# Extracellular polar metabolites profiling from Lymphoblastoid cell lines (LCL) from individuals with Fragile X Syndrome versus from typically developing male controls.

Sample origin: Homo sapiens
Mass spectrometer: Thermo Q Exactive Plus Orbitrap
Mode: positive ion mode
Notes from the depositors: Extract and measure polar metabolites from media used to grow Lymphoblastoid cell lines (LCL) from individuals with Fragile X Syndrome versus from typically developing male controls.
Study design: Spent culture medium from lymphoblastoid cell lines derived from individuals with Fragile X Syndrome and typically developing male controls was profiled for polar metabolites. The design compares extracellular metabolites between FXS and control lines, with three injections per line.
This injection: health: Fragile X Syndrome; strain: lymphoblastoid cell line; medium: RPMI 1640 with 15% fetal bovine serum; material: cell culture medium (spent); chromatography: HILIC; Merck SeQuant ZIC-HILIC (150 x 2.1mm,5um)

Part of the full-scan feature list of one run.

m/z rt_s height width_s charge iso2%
176.070 223 3.3e4 13 - -
120.056 224 9.6e4 19 - -
234.133 224 7.8e4 59 - -
120.044 224 6.6e4 16 - -
218.138 224 4.9e4 29 - -
130.065 224 4.5e4 45 - -
160.983 224 3.5e4 28 - -
108.056 226 5.9e4 135 - -
156.042 226 5.6e4 77 - -
99.067 226 4.8e4 27 - -
154.075 226 4.6e4 12 - -
228.123 226 4.3e4 38 - -
151.123 226 2.9e4 14 - -
79.022 226 2.8e4 7 - -
194.092 226 2.7e4 9 - -
170.071 227 1.9e5 10 - -
170.069 227 1.2e5 10 - -
170.061 227 9.5e4 10 - -
170.064 227 8.3e4 9 - -
89.108 227 6.1e4 123 - -
188.107 227 5.3e4 14 - -
171.078 228 3.1e5 13 - -
193.097 228 8.0e4 12 - -
136.112 228 5.8e4 87 - -
195.081 228 5.5e4 13 - -
313.175 228 4.9e4 116 - -
287.080 228 4.0e4 17 - -
184.889 228 3.5e4 26 - -
196.077 230 2.1e5 14 - -
347.141 230 8.8e4 7 - -
244.154 230 7.8e4 29 - -
242.113 230 7.6e4 27 - -
106.065 230 7.5e4 20 - -
560.469 230 6.3e4 45 - -
129.066 230 6.1e4 78 - -
162.102 230 6.1e4 130 - -
115.095 230 6.0e4 132 - -
216.123 230 5.6e4 84 - -
83.086 230 4.5e4 97 - -
97.078 230 3.6e4 9 - -
